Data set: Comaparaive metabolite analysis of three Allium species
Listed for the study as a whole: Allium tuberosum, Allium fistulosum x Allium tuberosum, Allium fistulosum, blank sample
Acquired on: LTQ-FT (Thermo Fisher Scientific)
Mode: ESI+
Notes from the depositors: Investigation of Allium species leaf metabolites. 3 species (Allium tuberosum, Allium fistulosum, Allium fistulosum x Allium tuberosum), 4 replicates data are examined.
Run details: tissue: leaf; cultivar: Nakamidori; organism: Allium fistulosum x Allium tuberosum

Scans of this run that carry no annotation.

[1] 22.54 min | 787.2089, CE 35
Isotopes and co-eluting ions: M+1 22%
25-100%: m/z 287.120 339.186 449.242 606.761 624.651 755.087 768.564
0-25%: m/z 301.175 504.930 536.684 605.647 607.518 625.759 666.984 669.407 695.266 724.830 769.741

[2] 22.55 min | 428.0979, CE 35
25-100%: m/z 219.136 298.924 348.177
0-25%: m/z 162.102 179.113 202.103 251.080 308.139 353.134 380.071

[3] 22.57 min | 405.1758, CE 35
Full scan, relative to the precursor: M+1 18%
25-100%: m/z 243.139
0-25%: m/z 177.220 207.067 225.089 265.262 277.153 290.953 303.166 331.402 336.268 348.863 373.191 387.132 388.902 389.972 396.123

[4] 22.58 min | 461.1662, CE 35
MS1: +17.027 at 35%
25-100%: m/z 442.981
0-25%: m/z 397.116 413.959 415.228 417.172 427.926 428.849 429.962 438.278 442.377 443.997 445.014

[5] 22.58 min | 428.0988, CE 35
25-100%: m/z 219.140 298.993 348.221
0-25%: m/z 162.120 179.117 202.130 251.076 308.137 353.016 380.225 410.131

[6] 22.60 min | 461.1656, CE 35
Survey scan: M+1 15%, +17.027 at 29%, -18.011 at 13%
25-100%: m/z 442.929
0-25%: m/z 193.151 303.198 309.299 347.186 397.103 414.042 415.311 417.022 419.838 427.933 429.982 444.972 445.982 450.510 451.754

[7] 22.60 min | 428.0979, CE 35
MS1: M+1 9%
25-100%: m/z 219.152 298.867 348.083
0-25%: m/z 162.105 179.049 202.132 251.143 308.112 353.049 380.157

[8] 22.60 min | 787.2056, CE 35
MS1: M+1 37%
25-100%: m/z 287.224 329.153 339.090 471.068 481.236 498.903 556.592 558.270 606.383 609.193 624.225 625.242 645.690 697.497 736.853 768.827
0-25%: m/z 607.384 725.090

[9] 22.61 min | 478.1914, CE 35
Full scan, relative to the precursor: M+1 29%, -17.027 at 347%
25-100%: m/z 279.085 303.063 321.199 425.186 442.774
0-25%: m/z 195.142 213.216 237.220 291.141 406.980 460.065 460.926

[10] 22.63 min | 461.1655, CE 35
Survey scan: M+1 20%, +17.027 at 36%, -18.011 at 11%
25-100%: m/z 442.889
0-25%: m/z 195.232 285.210 288.069 308.295 347.152 376.913 397.200 401.023 413.935 415.234 417.194 425.419 428.073 429.919 444.957 445.897 451.438

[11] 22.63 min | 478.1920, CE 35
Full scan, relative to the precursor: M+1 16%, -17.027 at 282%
25-100%: m/z 237.128 279.111 303.106 321.070 424.937 442.811
0-25%: m/z 195.216 213.176 261.261 406.862 441.999 460.901

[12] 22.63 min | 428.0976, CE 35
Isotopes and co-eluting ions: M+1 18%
25-100%: m/z 219.131 298.918 348.058
0-25%: m/z 162.092 179.038 202.082 251.194 308.159 353.012 380.109 410.179

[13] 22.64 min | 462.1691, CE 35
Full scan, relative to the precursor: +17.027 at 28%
25-100%: m/z 443.873
0-25%: m/z 193.116 299.068 300.280 381.918 390.221 402.084 415.081 417.185 418.119 420.667 423.443 426.181 429.134 431.202 445.892 450.511 453.150

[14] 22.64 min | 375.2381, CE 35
25-100%: m/z 177.199 213.206 308.067 356.917
0-25%: m/z 164.082 195.130 207.168 208.106 244.169 261.073 263.785 328.863 334.054 346.784 352.117 356.042 357.910 359.053

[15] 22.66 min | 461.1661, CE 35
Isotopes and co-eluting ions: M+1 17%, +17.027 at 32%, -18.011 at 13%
25-100%: m/z 442.906
0-25%: m/z 193.067 285.092 295.205 307.225 316.832 347.164 371.071 392.244 414.107 415.109 417.267 420.982 428.134 429.874 444.335 445.110 451.726

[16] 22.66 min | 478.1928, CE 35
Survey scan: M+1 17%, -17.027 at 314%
25-100%: m/z 237.089 279.058 303.120 321.048 424.953 442.819
0-25%: m/z 195.008 213.095 223.136 261.143 290.998 356.173 380.969 406.991 442.171 460.198 460.862

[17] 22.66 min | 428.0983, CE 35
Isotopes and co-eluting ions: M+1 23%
25-100%: m/z 219.046 299.007 348.206
0-25%: m/z 162.137 179.091 202.152 251.030 266.070 308.156 352.984 380.030 410.113

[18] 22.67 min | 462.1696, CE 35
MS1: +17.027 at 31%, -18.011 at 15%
25-100%: m/z 444.030
0-25%: m/z 267.961 309.335 361.745 370.006 380.242 381.194 414.869 418.093 421.178 428.876 431.001 443.356 445.121 446.009 446.720 451.220 453.175

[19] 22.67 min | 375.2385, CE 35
25-100%: m/z 308.104
0-25%: m/z 207.856 213.035 261.235 301.118 315.029 329.011 330.100 331.091 333.193 333.929 341.214 343.218 347.025 352.124 357.070 358.253 359.135

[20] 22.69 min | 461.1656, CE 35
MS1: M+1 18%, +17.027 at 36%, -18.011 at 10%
25-100%: m/z 442.945
0-25%: m/z 213.014 295.176 298.772 306.090 308.079 309.106 325.172 369.136 405.351 414.957 416.783 425.152 428.051 429.979 433.441 445.110 446.014

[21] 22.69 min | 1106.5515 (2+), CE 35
25-100%: m/z 1053.162 1062.277 1838.794 1856.080 1856.960
0-25%: m/z 357.203 584.153 712.496 779.343 919.931 928.865 1071.085 1245.603 1344.676 1345.685 1500.755 1828.716 1837.894

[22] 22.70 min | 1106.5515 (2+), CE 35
25-100%: m/z 667.183 691.019 782.328 919.929 973.829 996.392 1016.074 1024.790 1039.584 1089.996 1209.830 1295.367 1326.882 1472.403 1473.030 1529.736 1585.517 1634.409

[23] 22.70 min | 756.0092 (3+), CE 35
25-100%: m/z 688.764 717.099 726.530 741.145
0-25%: m/z 551.506 599.753 637.422 682.885 711.284 720.577 744.243 887.255 911.635 922.469 923.430 924.605 933.661 955.520

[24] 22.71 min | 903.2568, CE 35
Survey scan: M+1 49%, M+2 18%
25-100%: m/z 774.100
0-25%: m/z 366.221 630.699 669.815 695.247 740.429 760.150 769.390 775.219 783.120 798.822 803.460 836.003 859.176 861.215 884.675 885.390 892.066

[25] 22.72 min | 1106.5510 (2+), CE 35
25-100%: m/z 504.824 667.508 668.189 851.547 912.890 919.478 973.501 1047.814 1049.590 1061.500 1087.350 1089.480 1332.054 1344.741 1471.802 1634.416 1838.370 1855.698

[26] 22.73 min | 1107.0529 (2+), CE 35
25-100%: m/z 1062.339 1344.629 1838.576 1855.749 1856.807
0-25%: m/z 357.259 869.266 919.992 928.892 996.749 1053.351 1054.122 1089.721 1345.680 1500.762 1501.643 1629.760 1839.189

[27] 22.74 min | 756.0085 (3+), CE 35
25-100%: m/z 688.966 717.302 726.714
0-25%: m/z 551.530 599.800 637.591 710.988 720.435 721.208 725.930 741.298 744.170 922.396 924.642 933.297 934.102 946.601 955.503

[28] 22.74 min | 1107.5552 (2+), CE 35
25-100%: m/z 1062.502 1501.620 1855.801 1856.828
0-25%: m/z 357.165 712.186 868.361 928.735 1005.865 1053.515 1061.898 1089.123 1344.528 1345.564 1500.635 1629.795 1838.155 1838.892

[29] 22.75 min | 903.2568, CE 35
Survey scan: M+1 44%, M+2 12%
25-100%: m/z 613.567 756.822 774.003 774.765 861.893 884.121 885.156
0-25%: m/z 517.013 518.997 607.285 611.382 653.375 704.704 740.352 813.258 846.121 854.940 881.013

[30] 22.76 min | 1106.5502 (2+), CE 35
25-100%: m/z 1062.399 1345.592 1838.832 1855.917 1856.820
0-25%: m/z 357.214 712.341 868.542 919.797 929.019 1005.980 1053.334 1089.476 1344.599 1482.755 1500.485 1501.614 1828.900

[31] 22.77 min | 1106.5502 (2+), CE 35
25-100%: m/z 668.319 866.556 868.571 919.444 927.969 1020.120 1038.885 1040.650 1061.930 1090.127 1331.152 1344.613 1463.389 1530.030 1633.752 1634.454 1837.910 1855.788

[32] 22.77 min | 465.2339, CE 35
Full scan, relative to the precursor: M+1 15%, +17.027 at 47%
25-100%: m/z 326.988 329.073
0-25%: m/z 255.086 273.069 303.146 313.111 336.899 344.197 346.849 391.877 404.923 418.689 421.226 428.798 434.765 447.268 450.079 455.983

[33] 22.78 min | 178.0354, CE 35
25-100%: m/z 146.046 157.095 160.018
0-25%: m/z 91.063 94.996 108.107 122.141 125.138 131.951 136.112 137.019 145.007 149.051 162.064 163.121 168.871

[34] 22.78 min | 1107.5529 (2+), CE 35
25-100%: m/z 1062.268 1855.856 1856.818
0-25%: m/z 357.262 712.170 868.350 928.872 1039.471 1053.310 1054.032 1344.540 1345.578 1500.751 1501.696 1629.848 1743.842 1838.899 1839.885

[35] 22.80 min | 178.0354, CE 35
25-100%: m/z 121.080 146.029 157.039 159.995
0-25%: m/z 88.069 94.994 96.082 122.099 131.986 137.081 145.093 148.086 160.938 163.121 165.901 168.927 169.995 170.856

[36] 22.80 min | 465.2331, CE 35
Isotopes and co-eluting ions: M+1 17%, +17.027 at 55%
25-100%: m/z 327.027 328.950
0-25%: m/z 292.933 303.051 313.107 336.931 346.198 363.064 379.056 391.047 391.916 419.278 421.138 422.504 447.148 450.069 452.792 456.021

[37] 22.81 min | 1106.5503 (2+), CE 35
25-100%: m/z 1061.820 1344.502 1500.569 1855.865
0-25%: m/z 357.267 712.362 868.318 928.356 1000.550 1039.775 1053.089 1060.761 1062.481 1078.370 1331.374 1742.829 1837.726 1856.902

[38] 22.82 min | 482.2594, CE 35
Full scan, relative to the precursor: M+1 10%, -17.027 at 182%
25-100%: m/z 288.160 440.911
0-25%: m/z 144.027 252.095 270.197 311.944 351.105 351.985 366.379 379.198 401.236 410.924 423.113 436.230 438.324 446.370 458.461 463.911

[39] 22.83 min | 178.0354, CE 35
25-100%: m/z 121.071 146.130 157.189
0-25%: m/z 95.041 97.132 108.081 122.048 132.062 135.177 136.015 137.064 145.078 149.075 150.124 160.061 165.987 168.831 169.826

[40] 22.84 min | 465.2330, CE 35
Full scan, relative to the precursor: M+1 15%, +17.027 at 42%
25-100%: m/z 326.966 329.077 336.864 421.267 447.146
0-25%: m/z 293.115 313.129 327.994 347.134 376.819 379.105 384.149 391.820 420.656 423.853 429.079 448.298 456.256

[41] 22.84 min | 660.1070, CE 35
25-100%: m/z 530.956
0-25%: m/z 219.131 428.030 585.046 641.215 642.183

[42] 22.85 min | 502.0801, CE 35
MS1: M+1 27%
25-100%: m/z 413.076
0-25%: m/z 306.104 350.105 372.900 396.921 444.017 458.207

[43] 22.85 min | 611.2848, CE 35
25-100%: m/z 397.235 398.254 448.173 449.198 578.265
0-25%: m/z 195.137 196.134 236.214 365.200 366.205 367.278 368.257 369.260 399.234 436.227 437.160 450.271 579.283

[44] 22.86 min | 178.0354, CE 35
25-100%: m/z 121.096 146.048
0-25%: m/z 88.082 122.056 128.098 132.069 133.128 134.101 136.930 145.072 148.141 149.175 150.070 154.960 160.024 162.075 163.045

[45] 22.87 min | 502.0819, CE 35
25-100%: m/z 412.985
0-25%: m/z 306.234 350.151 372.974 443.877 458.133

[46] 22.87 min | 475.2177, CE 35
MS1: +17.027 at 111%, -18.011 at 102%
25-100%: m/z 339.080 431.085 438.993 457.174
0-25%: m/z 195.169 227.103 299.247 312.704 313.379 322.873 368.893 384.825 389.267 393.712 413.054 414.938 429.222 433.995

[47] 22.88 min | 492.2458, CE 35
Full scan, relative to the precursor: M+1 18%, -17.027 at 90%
25-100%: m/z 292.907 355.883
0-25%: m/z 191.208 225.082 226.102 243.144 244.228 248.965 283.887 309.811 330.178 340.895 373.362 438.682 455.867 456.722

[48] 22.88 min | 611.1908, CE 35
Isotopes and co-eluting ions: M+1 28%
25-100%: m/z 397.235 398.220 448.161 449.183 578.312
0-25%: m/z 195.209 196.104 236.148 365.208 366.160 368.186 369.175 399.235 436.181 437.125 450.267 579.272 593.324

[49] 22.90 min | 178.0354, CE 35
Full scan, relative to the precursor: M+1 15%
25-100%: m/z 146.109 157.133 159.997
0-25%: m/z 94.093 107.144 121.030 122.148 135.090 136.078 137.017 142.039 143.180 144.957 149.024 150.124 162.985 166.021 169.124

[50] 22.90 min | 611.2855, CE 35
25-100%: m/z 397.251 398.248 448.211 449.217 578.233
0-25%: m/z 195.107 196.129 236.088 365.246 366.218 368.200 369.181 399.152 436.201 437.212 450.182 579.314 593.248

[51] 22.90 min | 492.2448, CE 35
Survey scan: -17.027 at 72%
25-100%: m/z 292.904 355.788
0-25%: m/z 191.216 226.133 230.915 243.139 244.251 248.955 283.803 330.263 340.977 373.230 438.850 456.263 456.990 473.686 474.360

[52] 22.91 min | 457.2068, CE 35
25-100%: m/z 438.995 440.915
0-25%: m/z 159.158 288.238 325.211 342.220 372.175 384.990 396.988 399.434 411.045 413.285 425.045 426.183 433.910 440.075 441.991 443.723

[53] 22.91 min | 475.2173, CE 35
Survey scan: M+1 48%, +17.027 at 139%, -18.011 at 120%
25-100%: m/z 227.225 339.104 389.045 395.066 415.063 431.099 457.134
0-25%: m/z 312.295 313.141 323.077 335.889 353.125 411.336 413.496 428.984 438.871 448.210 458.783

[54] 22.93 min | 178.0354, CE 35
25-100%: m/z 146.059 160.051
0-25%: m/z 88.078 107.099 121.068 122.061 125.087 132.123 137.098 144.985 150.160 157.023 161.148 163.019 166.155 168.873 169.905 175.093

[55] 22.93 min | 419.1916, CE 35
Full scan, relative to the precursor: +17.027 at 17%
25-100%: m/z 257.113 378.118 395.677 401.241 408.209
0-25%: m/z 153.187 225.804 254.948 299.149 336.695 373.188 374.165 381.853 391.141 397.189 398.043 402.318 410.258

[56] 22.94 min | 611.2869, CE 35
25-100%: m/z 397.259 398.276 448.151 449.191 578.210
0-25%: m/z 195.151 196.117 236.101 365.252 366.253 368.232 369.250 399.278 436.171 437.172 450.264 579.320 593.315

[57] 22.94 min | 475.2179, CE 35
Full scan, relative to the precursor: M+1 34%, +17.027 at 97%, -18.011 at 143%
25-100%: m/z 227.235 339.000 414.941 429.129 457.139
0-25%: m/z 195.091 303.069 311.326 313.226 329.184 387.165 413.040 431.165 442.659 447.265 458.125 459.920 466.170

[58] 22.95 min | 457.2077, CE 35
25-100%: m/z 439.096 440.912 441.884
0-25%: m/z 285.042 288.259 306.149 343.053 371.299 375.938 377.962 397.106 399.076 399.997 410.880 413.022 413.833 425.061 442.894

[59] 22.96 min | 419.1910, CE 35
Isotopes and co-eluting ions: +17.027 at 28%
25-100%: m/z 378.068 396.081 403.767 406.672 407.918
0-25%: m/z 246.155 254.840 275.215 278.938 334.087 359.000 373.873 381.810 391.757 397.333 400.878 403.100 410.783

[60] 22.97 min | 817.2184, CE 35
25-100%: m/z 440.061 441.103 654.853 686.889 726.504 743.638 798.452
0-25%: m/z 442.053 457.324 480.142 619.147 677.917 735.263 741.013 753.254 767.095 795.054 799.219

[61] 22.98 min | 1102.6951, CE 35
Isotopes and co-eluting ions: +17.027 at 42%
25-100%: m/z 647.307 665.223 666.299 1084.530
0-25%: m/z 339.192 485.231 486.205 487.193 536.270 607.316 648.366 745.473 891.336 892.406 893.435 1043.362 1044.465 1083.551

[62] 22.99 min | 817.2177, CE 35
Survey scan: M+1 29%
25-100%: m/z 440.025 442.108 654.407 655.151
0-25%: m/z 347.860 437.847 441.000 609.240 726.406 735.080 743.781 755.461 763.052 785.250 786.091 793.427 798.121 799.056

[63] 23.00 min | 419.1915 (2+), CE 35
25-100%: m/z 373.930 375.293 378.236 396.258 401.305 410.386 462.351 471.346 508.686 509.347 552.490 583.037
0-25%: m/z 288.075 382.340 389.269 397.472 408.155 554.651

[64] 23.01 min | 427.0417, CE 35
25-100%: m/z 410.980
0-25%: m/z 253.179 278.088 307.045 323.083 340.802 345.316 350.789 366.085 380.722 383.095 384.314 395.069 397.042 408.267 409.234 411.960 417.286

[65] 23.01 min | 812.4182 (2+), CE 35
25-100%: m/z 680.997 736.717 737.487
0-25%: m/z 666.737 680.244 723.554 728.183 738.458 788.861 789.686 794.112 802.728 1066.543 1067.524 1164.777 1165.587 1166.593 1223.645

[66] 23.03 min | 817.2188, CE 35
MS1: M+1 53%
25-100%: m/z 440.043 441.800 654.473 655.087 726.325 743.366 798.957 800.277
0-25%: m/z 368.764 443.131 494.920 533.852 618.294 625.466 636.423 646.088 672.345 766.503

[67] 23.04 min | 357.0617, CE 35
25-100%: m/z 339.064
0-25%: m/z 325.101 340.965

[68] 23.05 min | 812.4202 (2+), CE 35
25-100%: m/z 680.768 736.744 737.378 737.983 789.003
0-25%: m/z 666.137 667.029 680.054 681.470 722.691 723.457 793.854 794.614 802.684 1164.506 1165.550 1166.530 1223.571

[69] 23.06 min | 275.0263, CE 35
25-100%: m/z 137.083 210.773
0-25%: m/z 147.146 205.056 218.192 257.059

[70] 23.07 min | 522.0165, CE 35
25-100%: m/z 385.957
0-25%: m/z 359.079 429.834 503.145

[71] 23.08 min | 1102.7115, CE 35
25-100%: m/z 647.263 665.251 666.335 1084.734
0-25%: m/z 339.215 485.344 486.238 487.236 536.216 607.102 608.140 648.314 891.518 892.516 893.406 971.486 1044.430 1084.025

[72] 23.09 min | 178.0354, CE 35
25-100%: m/z 146.061 157.009 160.017
0-25%: m/z 88.036 107.031 120.017 125.002 133.109 137.022 145.048 148.152 150.066 153.817 158.812 161.108 162.956 168.870 174.970

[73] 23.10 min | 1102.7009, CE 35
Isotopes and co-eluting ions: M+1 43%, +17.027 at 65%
25-100%: m/z 486.253 648.344 665.280 666.248 1084.670
0-25%: m/z 339.177 485.269 504.379 607.341 608.213 647.213 746.359 892.437 893.478 989.608 1043.367 1044.521 1083.794

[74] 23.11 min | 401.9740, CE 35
25-100%: m/z 355.959 378.340 383.223 384.184 386.134 386.976
0-25%: m/z 188.179 266.238 273.162 295.966 302.985 307.271 311.922 329.015 352.862 368.832 379.157 385.297
